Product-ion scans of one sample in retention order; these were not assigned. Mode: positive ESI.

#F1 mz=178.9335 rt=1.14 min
Mass	98.9969	101.0034	102.9979	107.9985	117.0002	134.9578	136.9993	140.0100	147.0087	148.0047	153.1268	159.0103	162.9739	176.1287
RelativeIntensity	89	999	158	171	155	147	270	149	213	153	89	150	179	100

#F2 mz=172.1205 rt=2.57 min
Mass	98.9593	112.0754	116.0037	121.9603	128.1044	128.9841	129.9530	130.0037	132.0020	134.9211	134.9812	144.9885	150.0166	154.1237
RelativeIntensity	419	464	410	410	339	366	446	616	741	375	330	393	410	999

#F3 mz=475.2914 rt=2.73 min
Mass	141.1313	158.0584	165.0500	249.0755	251.1005	257.1051	258.1078	260.1382	279.0725	282.1312	312.0456	313.1994	337.0476	459.2910
RelativeIntensity	844	827	775	827	999	896	930	896	775	827	827	827	827	810

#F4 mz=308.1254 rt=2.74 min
Mass	109.1004	136.9717	140.1473	173.1287	179.1088	188.1587	230.9658	232.1022	247.0605	260.9923	270.0596	276.1684	301.1144	306.1028
RelativeIntensity	999	815	643	689	597	574	700	700	654	563	597	574	609	609

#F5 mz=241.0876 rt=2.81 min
Mass	105.0696	123.0820	140.1049	140.1387	151.1005	152.0705	158.0882	162.0866	162.9737	164.1105	180.9888	198.1300	239.0934	239.1268
RelativeIntensity	999	383	383	413	419	508	377	437	981	508	508	538	562	670

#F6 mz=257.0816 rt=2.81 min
Mass	110.1126	133.1016	154.1259	162.0526	164.0010	164.1029	171.1032	178.9490	197.0753	204.0812	209.1227	220.1305	232.0901	244.0954
RelativeIntensity	842	685	699	699	771	999	699	928	742	885	828	699	942	714

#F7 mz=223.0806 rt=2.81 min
Mass	107.0885	121.0677	135.0813	161.0588	163.0751	164.0772	165.0566	170.0587	179.0731	180.0472	190.0594	191.0695	204.1035	213.0393
RelativeIntensity	178	213	324	174	802	184	178	216	282	181	200	999	228	181

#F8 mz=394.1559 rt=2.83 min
Mass	143.0854	234.1435	288.1046	326.1931	358.2157	359.1754	359.2144	376.2307	377.2377	378.2217	379.1711	391.1352	391.2032	392.2156
RelativeIntensity	156	152	136	172	225	180	146	999	385	168	144	142	231	233

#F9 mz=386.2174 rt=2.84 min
Mass	136.9822	138.0928	180.1033	185.1681	187.1149	188.0518	205.0765	213.1581	308.1451	310.1620	370.2340	372.2032	379.6930	384.1759
RelativeIntensity	305	423	284	263	271	792	525	576	999	584	389	280	267	318

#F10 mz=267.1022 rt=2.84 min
Mass	98.0647	132.0502	139.9801	142.0284	151.9650	180.0619	209.0767	226.0786	231.1756	238.0841	249.0941	254.1022	254.9529	265.2100
RelativeIntensity	932	852	746	959	866	799	999	799	746	759	746	786	826	786

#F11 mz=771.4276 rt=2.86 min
Mass	148.1122	154.1250	170.1172	185.1687	188.0522	205.0798	388.1992	408.2011	445.2693	464.2385	465.2502	496.2588	559.3392	739.4598
RelativeIntensity	284	353	397	323	999	911	406	299	323	441	343	421	500	690

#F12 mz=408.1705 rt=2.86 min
Mass	179.1114	226.1337	239.0244	239.0798	274.1059	277.1447	306.1411	331.1562	350.1385	372.1979	387.2747	392.2609	405.1843	405.2418
RelativeIntensity	561	836	632	551	581	602	999	806	591	591	571	653	836	897

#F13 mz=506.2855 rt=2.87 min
Mass	169.1061	184.1360	207.1366	214.1219	216.1783	217.1535	244.1340	245.1379	246.1732	315.0468	317.2152	386.2613	387.0750	504.7041
RelativeIntensity	108	99	87	108	90	85	999	169	87	92	89	94	92	87

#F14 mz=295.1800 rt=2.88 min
Mass	151.0857	160.1344	178.0974	181.1031	189.1122	208.1312	211.1819	213.1234	243.9151	265.0997	267.1696	268.1713	293.1328	293.2417
RelativeIntensity	213	549	156	156	257	188	191	199	169	167	999	183	360	669

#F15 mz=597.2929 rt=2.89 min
Mass	140.0742	233.1186	295.0995	391.2074	394.1776	424.1460	463.2985	504.7976	509.2837	510.2790	511.2189	563.2382	579.3292	594.2717
RelativeIntensity	509	574	463	509	546	500	518	509	555	536	481	592	712	999

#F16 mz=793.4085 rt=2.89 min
Mass	152.0557	217.1621	310.1817	350.1271	375.2361	408.1971	409.2088	410.2051	422.2412	430.2095	441.2476	456.2108	593.2999	616.1763
RelativeIntensity	198	202	202	191	198	999	560	255	191	195	195	191	240	191

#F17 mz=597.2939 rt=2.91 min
Mass	138.1010	202.1474	231.0607	244.0923	346.2441	366.1830	376.1613	377.1900	394.1833	509.2798	529.2996	530.2363	580.4077	581.3379
RelativeIntensity	283	288	256	272	288	283	277	262	999	466	413	262	340	314

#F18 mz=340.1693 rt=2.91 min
Mass	98.9770	110.0855	112.0233	129.0699	154.1224	155.1246	171.0876	207.0993	258.1559	265.2164	302.2201	322.1801	324.1997	325.1992
RelativeIntensity	202	219	219	202	999	202	245	188	289	202	198	457	619	249

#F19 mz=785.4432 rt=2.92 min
Mass	100.1105	188.0561	205.0779	208.1301	215.1527	264.0901	356.1669	408.2003	418.2322	464.2357	498.2660	753.4780	754.4821	783.4446
RelativeIntensity	279	918	999	279	279	340	411	700	294	416	289	380	340	294

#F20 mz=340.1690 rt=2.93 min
Mass	97.0135	98.0628	125.0431	154.1226	198.1424	205.1257	246.0921	261.1135	278.2057	304.1082	319.0215	322.1810	323.1886	338.2795
RelativeIntensity	187	270	858	999	224	169	184	187	230	172	169	739	260	239

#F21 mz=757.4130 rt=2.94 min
Mass	154.1275	170.1180	188.0526	205.0825	246.1467	337.2508	369.2782	408.1942	482.2428	559.3309	693.5242	694.5312	725.4350	726.4368
RelativeIntensity	453	412	829	618	664	577	921	685	510	458	860	948	999	695

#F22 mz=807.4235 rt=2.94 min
Mass	175.1293	276.0892	304.1672	346.1444	386.1050	408.1989	409.1683	409.2008	411.2758	478.2169	541.5062	547.3820	573.6076	754.3427
RelativeIntensity	566	460	460	451	460	999	469	637	495	460	451	654	530	477

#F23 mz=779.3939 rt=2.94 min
Mass	128.9525	209.0768	217.0774	220.1100	312.1333	329.1573	350.0568	387.2004	392.1646	409.2148	427.2646	471.1645	495.2644	503.1813
RelativeIntensity	883	710	739	782	753	768	753	710	739	999	753	811	826	797

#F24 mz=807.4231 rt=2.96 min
Mass	267.1772	281.1369	298.1529	320.1704	351.2229	372.1022	384.2114	404.8456	516.1345	576.4081	579.9338	617.1058	750.4127	788.4230
RelativeIntensity	935	777	857	999	809	777	841	761	777	777	793	857	967	857

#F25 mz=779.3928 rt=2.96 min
Mass	100.1145	292.1863	296.1603	332.1528	381.2261	389.1329	417.0779	433.2360	457.0764	464.2373	483.3033	496.2498	511.2285	753.4709
RelativeIntensity	456	681	448	500	439	422	551	422	431	422	448	749	491	999

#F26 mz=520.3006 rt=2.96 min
Mass	114.1290	129.1039	135.0784	160.1387	162.0527	191.0819	228.1066	235.0884	244.1325	245.1349	246.7699	271.1725	277.0951	445.7188
RelativeIntensity	220	107	105	153	107	129	105	113	999	212	115	111	107	139

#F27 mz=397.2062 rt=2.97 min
Mass	114.1274	168.0806	170.1206	188.0520	190.0456	191.0737	223.0963	260.1671	332.2015	337.1754	380.2129	394.2549	395.1880	395.2396
RelativeIntensity	571	433	419	999	410	359	336	318	451	313	327	488	525	506

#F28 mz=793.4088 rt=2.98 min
Mass	114.1236	135.0460	393.1501	412.2121	413.1904	415.2150	417.2444	437.1456	446.2523	581.3051	582.3125	611.2285	680.3817	701.4847
RelativeIntensity	999	629	651	932	752	674	629	730	651	674	864	921	842	954

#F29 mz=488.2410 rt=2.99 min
Mass	116.0873	135.1015	144.0987	165.1665	186.1266	204.1076	257.1776	276.1024	285.1844	308.2205	309.2308	372.1290	416.2250	485.2095
RelativeIntensity	461	295	357	328	262	414	328	328	542	999	533	304	281	285

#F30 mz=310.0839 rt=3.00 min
Mass	109.0672	121.1028	144.0844	161.0892	171.0660	188.1342	226.0791	230.9624	264.1259	267.2260	270.1415	272.1792	308.1475	308.2232
RelativeIntensity	335	342	367	380	335	361	877	477	342	335	496	399	458	999

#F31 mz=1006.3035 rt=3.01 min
Mass	150.0913	243.1071	295.1648	597.3224	826.2918	880.3815	881.3967	942.3759	943.3807	944.3745	945.3738	946.3920	969.3734	970.3791
RelativeIntensity	105	89	112	105	86	314	222	999	792	492	227	120	164	123

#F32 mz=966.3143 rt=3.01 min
Mass	150.0915	158.0969	187.1212	215.1173	216.1208	225.1243	243.1142	244.1198	264.0484	295.1606	366.1170	420.1913	430.1283	964.5450
RelativeIntensity	999	331	358	812	260	554	934	337	372	391	345	980	326	426

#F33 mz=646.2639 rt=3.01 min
Mass	184.0978	224.0464	226.0434	244.1331	276.1601	280.1080	310.1038	344.1630	417.2396	418.2519	628.2986	629.2980	630.2985	631.3013
RelativeIntensity	112	121	93	201	132	165	80	75	64	82	999	455	442	145

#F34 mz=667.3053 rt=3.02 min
Mass	100.1126	130.0859	293.1481	405.7451	419.2341	431.2660	517.7991	518.2912	592.3113	599.3286	599.8316	600.3409	632.3144	664.3721
RelativeIntensity	536	999	353	426	395	450	596	395	356	740	507	395	405	460

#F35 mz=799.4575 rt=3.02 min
Mass	114.1275	170.1180	188.0525	189.0563	205.0814	206.0844	292.1891	401.2033	464.2297	496.2591	497.2648	559.3276	767.4830	768.4855
RelativeIntensity	999	681	827	564	644	428	358	681	399	889	538	329	816	417

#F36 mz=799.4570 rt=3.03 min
Mass	114.1275	170.1200	188.0533	205.0790	401.2023	413.1774	423.1866	449.2375	464.2370	496.2622	559.3300	767.4866	768.4894	769.4913
RelativeIntensity	778	157	999	622	385	151	130	139	194	233	139	398	186	164

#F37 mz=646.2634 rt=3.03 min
Mass	184.0961	188.0730	218.1546	224.0480	226.0408	244.1326	245.1430	255.1248	276.1592	280.1086	401.2049	628.2999	629.3039	630.2950
RelativeIntensity	134	85	89	159	106	76	193	81	128	330	119	999	238	400

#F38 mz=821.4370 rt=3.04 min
Mass	261.1758	285.1476	353.2469	355.2465	391.2081	401.1985	431.3087	475.2330	551.7679	555.2363	639.6627	706.3651	774.4199	793.3136
RelativeIntensity	283	333	333	316	366	999	289	289	294	311	283	405	294	311

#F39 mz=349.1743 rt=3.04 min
Mass	125.0648	139.0372	143.0856	169.0499	169.0913	183.0666	184.0684	185.0796	189.1317	200.1134	209.0914	255.0740	270.1456	347.1833
RelativeIntensity	249	227	236	917	227	300	274	249	240	253	249	283	232	999

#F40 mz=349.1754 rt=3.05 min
Mass	133.0977	159.0755	169.0520	177.0883	184.0754	225.1237	259.1325	270.1466	315.1594	347.1406	347.1476	347.1842	347.2234	347.2489
RelativeIntensity	323	269	320	224	257	242	269	227	275	449	407	999	419	209

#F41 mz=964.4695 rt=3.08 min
Mass	148.1073	148.1116	180.1049	187.1285	225.1222	226.1237	294.1622	490.2830	491.2741	518.2885	597.3324	631.3723	702.3922	849.4797
RelativeIntensity	137	135	298	111	999	126	180	159	124	120	127	180	139	298

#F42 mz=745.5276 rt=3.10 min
Mass	163.1463	171.1122	189.1629	359.2130	361.1689	431.1856	655.5305	673.5417	674.5402	691.5510	692.5624	709.5639	727.5736	728.5753
RelativeIntensity	908	631	645	673	770	776	999	929	943	700	735	978	985	943

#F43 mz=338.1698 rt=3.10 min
Mass	110.0625	119.0925	128.0750	149.0204	197.1325	259.1185	259.2082	274.1387	282.1917	292.1500	307.1479	319.1883	321.0999	336.1931
RelativeIntensity	632	696	645	670	657	645	683	657	784	860	657	696	670	999

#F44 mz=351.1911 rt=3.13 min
Mass	135.0805	153.0533	169.0852	179.0669	181.0851	182.0897	209.0806	210.0839	215.1526	224.1080	226.0996	243.1357	333.2060	349.1955
RelativeIntensity	282	999	594	370	581	334	264	365	282	286	277	264	356	497

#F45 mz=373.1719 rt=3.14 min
Mass	121.0610	149.1296	273.2236	301.2518	301.7557	310.2603	310.7555	319.2610	319.7635	320.2589	328.2651	328.7672	357.2021	371.1902
RelativeIntensity	442	290	409	500	358	999	358	666	445	474	612	568	268	297

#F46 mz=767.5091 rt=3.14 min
Mass	288.7125	317.1299	330.1863	334.1677	347.2590	373.2022	374.2061	376.2310	415.2346	550.2956	667.4917	675.4671	749.5626	750.9413
RelativeIntensity	771	999	554	574	514	890	613	603	643	534	524	702	524	593

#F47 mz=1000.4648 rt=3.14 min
Mass	265.1677	314.1140	370.2034	370.2310	371.2130	436.2054	523.2544	593.3239	610.1559	707.3650	767.5791	794.4009	825.4364	857.5065
RelativeIntensity	589	740	689	619	999	559	550	780	520	589	629	769	669	520

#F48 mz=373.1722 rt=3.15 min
Mass	121.0604	147.1149	162.0905	168.0331	204.1004	219.1691	223.0950	264.2192	301.7521	310.2578	310.7522	319.7684	328.7678	371.1762
RelativeIntensity	394	405	335	373	999	421	383	346	470	464	529	502	934	405

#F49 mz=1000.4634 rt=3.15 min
Mass	209.1329	226.1304	332.1667	355.0320	370.2105	507.2275	508.0792	707.3763	723.3664	794.4084	825.4301	930.3595	983.5312	984.5312
RelativeIntensity	468	405	436	420	674	484	381	975	523	420	896	389	999	397

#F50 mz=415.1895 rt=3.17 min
Mass	205.1767	235.1246	245.0847	276.0789	313.1073	313.1425	315.1509	334.1691	372.1779	374.1944	400.6884	412.2081	413.1841	413.2605
RelativeIntensity	416	561	503	430	401	401	503	430	532	686	408	708	933	999

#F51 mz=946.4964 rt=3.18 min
Mass	134.0964	228.1012	275.1795	359.1951	444.2845	557.3659	558.3726	656.4016	657.3967	817.4886	818.4751	942.4637	943.4517	944.4634
RelativeIntensity	339	579	313	354	553	778	480	586	428	387	402	487	999	328

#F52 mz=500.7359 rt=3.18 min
Mass	134.0946	153.1419	154.1629	180.1016	184.1326	222.1066	239.1349	314.1220	411.7151	412.2239	455.3377	483.2422	492.2659	492.7681
RelativeIntensity	999	407	434	467	631	427	742	414	565	500	512	434	802	762

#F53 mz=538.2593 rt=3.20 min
Mass	147.0823	176.1441	212.1658	289.1182	358.2240	360.2503	361.2513	380.1966	419.7549	471.2758	482.1833	489.4846	528.7386	536.2208
RelativeIntensity	225	233	198	217	236	999	366	221	252	217	221	198	202	271

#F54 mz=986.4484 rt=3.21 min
Mass	148.1120	171.0302	239.1332	326.2378	335.1538	538.2956	539.2964	608.2797	707.3776	982.5612	982.6880	983.5470	983.6640	984.5651
RelativeIntensity	999	429	443	528	387	619	457	394	752	900	556	689	422	549

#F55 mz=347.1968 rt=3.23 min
Mass	155.0692	169.0492	183.0645	184.0731	185.0821	223.1428	225.1355	247.1574	261.1071	267.0991	285.1742	287.1565	332.1925	345.1685
RelativeIntensity	128	398	999	268	196	121	136	134	134	179	142	132	166	466

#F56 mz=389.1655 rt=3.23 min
Mass	131.0758	149.0185	167.0393	205.1190	210.1107	245.0819	250.1189	287.1666	299.2048	358.2149	371.1843	372.1987	387.1801	387.2121
RelativeIntensity	359	706	383	879	568	712	341	455	419	700	413	389	640	999

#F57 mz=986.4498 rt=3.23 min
Mass	225.1226	239.1387	243.1080	295.1621	538.2961	553.4150	627.3398	707.3663	793.4056	825.4502	971.5108	982.5531	983.5543	984.5327
RelativeIntensity	625	609	869	585	625	731	804	804	634	999	731	780	812	601

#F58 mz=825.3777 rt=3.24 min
Mass	124.0833	335.2093	364.1664	478.2453	484.2563	517.2111	538.2872	539.3029	605.1988	666.3062	668.3658	707.3718	708.3739	728.3766
RelativeIntensity	520	540	601	530	703	540	867	999	612	540	530	979	663	561

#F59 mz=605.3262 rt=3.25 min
Mass	100.1126	114.0919	115.0928	134.0960	142.0867	143.0867	148.1096	275.1747	276.1773	331.1994	402.2738	403.2834	444.2934	538.3036
RelativeIntensity	71	500	99	83	999	125	151	939	262	79	130	60	86	140

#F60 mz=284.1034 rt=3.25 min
Mass	51.0374	100.9744	107.0920	111.9513	140.0533	176.1498	203.1061	204.1071	224.1189	241.0652	244.2481	250.0373	271.1825	282.2188
RelativeIntensity	569	580	612	601	666	601	902	999	763	891	666	580	741	709

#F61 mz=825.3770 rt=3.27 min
Mass	137.0814	204.1128	247.1202	371.1700	377.2365	450.2603	483.2580	493.2313	538.7601	687.4565	707.3693	708.3746	709.3761	725.3719
RelativeIntensity	318	341	295	398	329	358	450	427	323	312	999	623	323	450

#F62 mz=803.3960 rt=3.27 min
Mass	98.0589	145.1228	225.1201	243.1330	315.1879	343.1857	344.1889	456.2697	457.2694	527.3062	674.3766	675.3736	676.3838	689.3878
RelativeIntensity	97	154	122	152	129	999	193	119	102	159	761	337	137	96

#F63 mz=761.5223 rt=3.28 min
Mass	109.0673	133.1003	187.1497	227.1776	279.2089	371.1819	411.1752	415.2340	531.1950	671.5123	707.5445	725.5580	743.5650	744.5670
RelativeIntensity	503	581	697	589	441	589	534	480	488	589	999	558	565	503

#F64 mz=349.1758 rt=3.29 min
Mass	115.0436	117.0754	139.0730	164.0800	167.0714	168.0761	169.0464	169.0857	171.1137	183.0656	209.0940	306.1705	333.2006	347.1815
RelativeIntensity	342	342	414	359	420	431	514	398	337	845	370	387	403	999

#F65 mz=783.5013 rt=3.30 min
Mass	202.1220	205.0809	206.1156	216.0672	362.6906	365.2032	371.1981	375.2298	412.2768	428.1819	435.1760	436.2266	484.2308	577.3036
RelativeIntensity	845	722	784	830	952	753	999	845	737	737	830	768	799	861

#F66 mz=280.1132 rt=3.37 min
Mass	105.0715	119.0926	151.1275	169.0200	173.1314	203.1069	210.0919	211.1012	212.1489	219.2254	237.1083	252.1347	265.1722	278.0958
RelativeIntensity	325	331	349	319	325	619	484	999	325	331	595	515	790	644

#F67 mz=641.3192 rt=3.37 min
Mass	131.0895	205.1315	207.1075	251.1458	291.1452	293.1482	343.1896	350.1854	358.2412	413.3401	417.7079	574.8234	623.3668	629.6132
RelativeIntensity	662	687	649	649	999	637	662	737	637	637	737	649	749	637

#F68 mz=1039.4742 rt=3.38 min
Mass	216.1287	292.1271	328.2591	372.1904	375.2173	391.2118	435.1761	488.2672	529.2385	586.2320	641.3613	701.4374	922.4558	925.4823
RelativeIntensity	448	504	430	411	439	448	467	467	439	486	999	579	579	420

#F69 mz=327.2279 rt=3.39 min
Mass	123.0945	136.9731	152.0779	165.1701	176.0678	181.1221	242.0731	263.1374	279.2353	280.0670	285.2766	287.1330	290.1683	306.1691
RelativeIntensity	750	750	916	766	782	916	766	782	782	816	999	800	816	866

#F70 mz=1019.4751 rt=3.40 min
Mass	150.0911	158.0971	184.1325	215.1182	243.1139	267.1704	420.1939	421.1910	463.2879	533.2664	999.5524	1001.5312	1002.5389	1003.5358
RelativeIntensity	427	222	200	459	701	192	960	418	202	222	551	714	999	205

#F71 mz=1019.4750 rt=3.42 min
Mass	150.0919	187.1246	215.1165	243.1129	244.1161	268.1298	326.1430	350.2088	420.1931	421.1972	465.2691	999.5464	1001.5341	1002.5333
RelativeIntensity	251	138	342	691	181	191	155	229	458	313	152	212	999	497

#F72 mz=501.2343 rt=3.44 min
Mass	150.0921	170.0966	170.1557	198.1477	398.7306	399.2387	399.7284	403.7204	412.7313	413.2308	413.7350	487.2773	498.2911	499.2770
RelativeIntensity	999	500	240	324	995	377	231	326	522	472	268	259	224	347

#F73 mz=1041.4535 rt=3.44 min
Mass	126.1237	345.1491	359.2507	394.1999	421.2281	526.1804	588.1888	615.3223	763.3906	766.4830	854.7127	997.4985	999.5112	1039.5524
RelativeIntensity	183	175	195	292	179	175	219	207	183	183	183	268	260	999

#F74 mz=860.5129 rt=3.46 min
Mass	134.0953	140.1044	185.1620	246.1496	308.1857	309.1909	477.2964	484.2516	553.3280	585.3495	649.4262	747.4806	828.5535	829.5579
RelativeIntensity	251	156	235	217	999	254	217	206	299	367	166	198	637	299

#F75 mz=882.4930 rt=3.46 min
Mass	280.9393	299.1938	369.0755	377.2306	481.1088	518.2143	544.2722	566.2869	593.3910	610.5926	700.8507	736.4379	736.4919	796.7665
RelativeIntensity	588	588	999	602	630	725	602	657	643	848	670	862	903	630

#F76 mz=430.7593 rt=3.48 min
Mass	110.0958	138.0910	170.1163	172.1316	185.1631	213.1602	308.1884	341.7321	357.7435	401.8400	414.7789	415.2765	428.2126	428.2591
RelativeIntensity	303	378	459	278	415	983	999	977	272	212	272	350	496	222

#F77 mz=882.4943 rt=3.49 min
Mass	125.0600	137.0996	156.1056	192.1060	215.1670	315.2229	375.1780	450.2151	484.2082	526.1708	609.2664	654.4382	679.9313	880.5228
RelativeIntensity	786	999	786	966	786	868	917	852	802	900	852	802	950	802

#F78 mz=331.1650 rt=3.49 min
Mass	107.0896	135.0851	147.1161	160.1182	196.0946	209.1138	221.1409	261.1301	268.1173	273.1083	279.0486	293.1714	329.1749	329.2126
RelativeIntensity	728	728	756	899	770	699	999	742	713	728	713	999	928	871

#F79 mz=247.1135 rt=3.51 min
Mass	117.0711	129.0360	136.0605	159.1230	161.0970	164.0672	174.0960	179.0874	197.1158	211.0576	213.0799	214.1063	245.0813	245.1264
RelativeIntensity	352	278	278	333	308	327	296	315	284	290	327	321	999	315

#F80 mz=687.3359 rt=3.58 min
Mass	129.0565	134.0560	256.0471	296.1638	353.1753	355.1887	355.2501	356.1882	357.1992	358.1621	358.2186	380.6553	384.2263	672.4106
RelativeIntensity	83	75	80	77	100	999	83	405	83	98	96	78	96	85

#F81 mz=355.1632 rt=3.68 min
Mass	133.1038	149.1308	149.1599	201.1274	203.1470	212.1688	253.1863	281.1998	309.2503	324.2016	325.1732	352.2302	352.3119	353.2359
RelativeIntensity	459	360	300	300	339	295	317	328	317	349	448	540	469	999

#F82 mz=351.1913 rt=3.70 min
Mass	80.0395	127.0455	139.0778	141.0577	164.0798	169.0496	183.0660	184.0694	203.1101	219.1425	220.1155	248.9682	272.1800	349.1918
RelativeIntensity	197	208	193	230	193	312	999	301	227	201	193	282	223	631

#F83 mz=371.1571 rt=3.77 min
Mass	135.0018	175.0342	175.1105	187.1092	190.0603	191.0637	205.0513	208.0752	221.1528	245.0773	246.0845	273.1160	303.0504	312.6989
RelativeIntensity	82	82	91	93	999	224	102	141	96	290	131	130	91	82

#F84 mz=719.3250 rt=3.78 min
Mass	190.0588	211.0776	245.0763	371.1823	371.7177	372.1853	373.1944	374.1972	375.2121	389.2014	437.1960
RelativeIntensity	185	40	137	999	41	246	115	45	115	50	74

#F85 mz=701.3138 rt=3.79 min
Mass	190.0608	224.1005	337.1747	349.1996	351.2113	353.1718	354.1705	355.1853	356.1871	357.1294	371.1831	372.1873	373.1927	437.1934
RelativeIntensity	379	148	154	136	163	505	272	764	152	369	999	206	136	165

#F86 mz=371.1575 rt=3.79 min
Mass	143.0853	190.0612	191.0624	219.0650	245.0797	246.0830	259.0936	339.1567	353.1744	354.1801
RelativeIntensity	42	999	95	42	270	48	101	47	45	60

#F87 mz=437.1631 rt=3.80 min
Mass	135.0897	168.0718	182.1031	205.1397	211.0979	224.0648	233.1276	261.1173	299.1151	314.1466	332.7254	351.2298	369.1676	371.1805
RelativeIntensity	769	641	590	590	590	628	730	615	653	653	679	615	999	602

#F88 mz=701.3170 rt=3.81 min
Mass	190.0591	223.0936	245.0796	349.2002	353.1707	354.1714	355.1869	356.1907	357.1254	371.1840	372.1848	373.1821	437.1824	698.2823
RelativeIntensity	257	115	200	289	639	145	999	154	224	806	238	126	150	122

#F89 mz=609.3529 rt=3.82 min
Mass	237.1882	251.1674	273.1420	295.1130	332.9140	333.2049	352.2214	384.1443	393.1337	471.1161	547.3973	548.3973	565.4018	566.4123
RelativeIntensity	99	93	200	98	93	231	135	94	103	93	999	531	280	172

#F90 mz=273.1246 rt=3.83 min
Mass	145.0999	147.1210	151.1541	161.1306	172.0386	188.1175	195.1207	217.0975	221.1528	223.1812	229.1953	239.0887	260.1505	271.0803
RelativeIntensity	842	505	606	999	651	483	505	550	528	550	550	640	752	516

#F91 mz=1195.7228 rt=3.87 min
Mass	537.3693	569.4018	608.3874	609.3958	609.5054	610.3965	611.0549	611.4062	612.4000	742.3565	800.3086	997.1774	1118.6406	1151.5581
RelativeIntensity	54	43	51	999	64	282	44	133	52	44	47	43	50	43

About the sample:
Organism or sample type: Cyanobacteria
Acquired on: maXis
Preparation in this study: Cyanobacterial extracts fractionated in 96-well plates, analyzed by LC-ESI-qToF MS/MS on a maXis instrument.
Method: LC-ESI-qToF MS/MS, maXis
Data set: Cyanobacteria
